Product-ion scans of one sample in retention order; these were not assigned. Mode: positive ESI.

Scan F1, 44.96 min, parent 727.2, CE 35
303.1;935|327.1;881|329.2;91|345.0;476|347.0;408|365.0;346|369.1;218|382.1;148|382.8;1000|384.0;81|393.2;103|409.2;63|411.1;203|467.1;119|485.2;214|497.1;132|503.1;175|515.0;938|520.9;999|521.9;67|527.2;63|532.9;811|543.8;70|544.7;664|550.9;338|673.0;162|691.0;132|708.4;95

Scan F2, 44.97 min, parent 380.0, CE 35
309.9;226|310.9;427|311.9;1000|313.0;125

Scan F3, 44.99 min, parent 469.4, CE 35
203.0;112|235.2;716|259.1;231|304.8;82|309.3;484|333.1;69|379.6;130|390.5;70|391.3;82|393.2;82|407.9;75|412.8;73|416.1;77|422.2;91|423.0;93|424.2;83|425.3;440|427.1;77|429.2;83|433.0;154|434.3;100|443.2;139|446.3;113|450.0;165|451.1;1000|452.1;268|459.1;142|460.1;138

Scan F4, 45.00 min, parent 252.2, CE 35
175.2;31|207.1;1000|208.1;104

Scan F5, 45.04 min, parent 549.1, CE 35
301.1;1000|302.1;162|462.9;59

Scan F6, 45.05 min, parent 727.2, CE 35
303.2;330|311.1;34|327.2;445|329.3;101|345.1;179|347.2;371|348.2;61|365.0;319|369.2;87|382.1;156|382.8;1000|383.8;121|393.1;40|411.2;104|485.1;73|497.1;47|503.1;61|515.0;358|521.0;316|533.0;340|544.1;168|544.8;553|545.9;58|551.0;98|569.1;41|673.1;40|691.2;38|708.8;94

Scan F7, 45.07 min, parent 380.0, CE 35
309.9;159|311.0;461|312.0;1000|313.0;117

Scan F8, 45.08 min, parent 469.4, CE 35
203.0;252|235.3;946|259.1;268|269.3;165|309.1;952|382.2;357|391.1;160|395.0;96|406.8;168|415.3;106|422.0;137|423.3;276|425.2;407|427.2;144|429.0;117|433.0;153|434.2;127|437.2;104|443.3;325|445.8;121|449.1;119|450.0;209|451.2;1000|452.2;353|453.2;133|454.4;202|455.1;116|459.1;108

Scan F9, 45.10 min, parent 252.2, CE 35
175.1;31|207.1;1000|208.1;70

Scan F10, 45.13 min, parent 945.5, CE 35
363.3;37|365.0;54|381.2;43|403.4;100|409.1;39|421.3;946|422.2;52|423.2;175|439.2;1000|441.3;32|457.3;340|499.4;48|517.5;35|535.1;45|553.4;114|570.6;32|571.2;213|579.3;191|581.3;51|588.9;169|597.2;646|598.4;44|615.1;958|616.0;45|633.0;90|729.2;100|747.1;86|764.8;115

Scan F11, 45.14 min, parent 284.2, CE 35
239.2;1000|240.2;47

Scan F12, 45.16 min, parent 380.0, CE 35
309.9;163|310.9;452|311.9;1000|312.9;143

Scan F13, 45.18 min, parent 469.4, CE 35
202.8;74|235.1;1000|259.1;259|271.2;62|297.1;78|309.2;499|372.0;69|381.1;65|382.1;200|387.3;105|410.4;66|413.2;91|415.3;88|420.9;106|423.2;107|424.2;78|425.2;108|426.7;113|433.0;145|443.3;219|445.4;79|446.2;65|449.2;107|450.2;203|451.1;181|452.0;187|452.8;235|458.9;189

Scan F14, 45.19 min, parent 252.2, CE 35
207.0;1000|208.2;73

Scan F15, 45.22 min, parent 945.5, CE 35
365.1;39|381.5;51|403.3;89|405.3;30|421.3;779|423.3;112|439.2;1000|457.2;330|517.3;38|535.2;70|553.2;134|570.6;51|571.2;233|579.4;172|588.9;129|597.2;652|598.3;39|615.1;982|616.2;53|633.1;86|693.2;48|711.1;46|729.2;142|747.1;101|764.8;218|783.0;34

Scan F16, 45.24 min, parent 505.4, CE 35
188.1;110|189.2;87|245.2;1000|271.3;85|329.2;152|342.2;86|359.2;112|391.3;133|406.6;667|407.2;323|419.0;173|422.7;94|425.0;88|449.8;90|458.1;112|459.2;571|460.1;99|461.2;148|468.1;95|471.9;116|481.2;165|482.4;318|486.1;352|487.2;304|488.3;201|489.3;174|495.3;174|497.0;130

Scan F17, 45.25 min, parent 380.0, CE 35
310.0;276|311.0;398|312.0;1000|313.0;119

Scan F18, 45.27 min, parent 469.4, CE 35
203.2;165|233.3;82|235.2;1000|259.1;251|297.2;79|309.2;759|335.5;71|380.0;182|380.9;118|382.2;119|415.2;78|422.7;94|423.4;85|424.2;104|433.0;176|436.1;89|437.1;70|439.3;74|442.6;85|443.3;365|444.4;76|448.1;75|449.2;114|450.2;256|451.2;394|452.2;189|453.3;106|459.3;130

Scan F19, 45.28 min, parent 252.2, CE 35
175.0;31|207.1;1000|208.1;97|244.2;42

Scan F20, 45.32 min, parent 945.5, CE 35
403.2;31|421.3;347|423.3;79|439.2;495|457.3;154|535.1;43|553.1;86|571.2;128|579.2;115|588.9;142|597.2;552|615.2;1000|632.8;38|729.2;89|747.0;70|764.1;30|764.9;363|782.8;130

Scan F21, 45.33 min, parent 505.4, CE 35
245.2;887|246.0;208|271.3;304|342.2;263|343.3;201|381.0;181|387.9;180|406.6;663|407.3;505|417.4;280|418.7;173|421.0;250|427.1;178|438.1;308|441.4;187|444.9;175|456.9;197|459.2;1000|460.2;262|468.8;220|473.3;265|474.9;211|484.0;199|486.2;764|487.1;758|488.0;721|489.5;209|495.1;310

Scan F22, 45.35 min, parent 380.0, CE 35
310.0;200|311.0;436|312.0;1000|312.9;124

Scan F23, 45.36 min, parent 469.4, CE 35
197.3;79|203.1;157|235.3;1000|259.2;266|297.1;96|309.1;725|311.2;76|382.2;109|389.0;82|406.5;107|415.1;104|421.3;86|422.1;82|423.3;112|424.2;160|425.2;94|427.5;67|433.0;196|434.3;96|436.2;115|438.0;109|439.2;60|443.2;260|450.3;160|451.3;396|452.5;140|453.3;198|454.2;92

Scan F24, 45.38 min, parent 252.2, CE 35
175.2;34|207.1;1000|208.1;96

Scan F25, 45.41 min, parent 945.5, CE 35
381.3;34|403.3;50|421.3;469|423.4;92|439.2;565|457.3;128|535.2;47|553.3;76|571.3;212|579.2;103|589.0;139|597.2;496|606.9;36|615.2;1000|632.9;78|711.3;45|729.1;85|747.1;88|764.8;409|782.9;146

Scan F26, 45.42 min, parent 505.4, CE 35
258.3;264|271.2;971|326.8;150|328.5;142|341.2;141|343.3;140|407.2;130|417.4;248|423.1;399|430.6;155|435.3;181|437.8;163|445.1;178|457.1;204|458.1;328|459.2;1000|460.2;290|461.0;223|467.1;138|472.5;190|482.2;229|486.2;673|487.1;659|488.2;419|489.3;163|495.1;286|495.8;169|496.9;159

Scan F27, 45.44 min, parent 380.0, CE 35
310.0;242|311.0;441|312.0;1000|313.0;118

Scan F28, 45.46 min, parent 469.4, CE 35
203.0;250|235.3;970|259.2;413|289.2;109|297.1;165|309.3;1000|387.2;151|409.1;97|415.4;111|421.7;72|423.3;85|425.2;95|426.7;94|427.6;100|429.0;102|433.0;172|437.5;117|442.2;71|443.2;377|450.2;169|451.2;575|452.1;314|453.1;184|453.9;169|455.0;72|457.6;71|458.7;167|459.7;111

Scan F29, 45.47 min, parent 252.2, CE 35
175.0;37|207.1;1000|208.1;86|244.3;49

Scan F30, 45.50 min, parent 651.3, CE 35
436.3;59|462.0;34|494.2;1000|495.2;273|591.1;33|601.3;39|615.1;214|616.3;67|619.1;287|620.3;94|632.2;58|633.2;65|634.2;39

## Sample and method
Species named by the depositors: Lotus japonicus
Instrument: LTQ-FT (Thermo Fisher Scientific)
Sample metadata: organism: Lotus japonicus; ecotype: B-129; tissue: stem
Study: Metabolic profiling of flavonoids in Lotus japonicus
Accession: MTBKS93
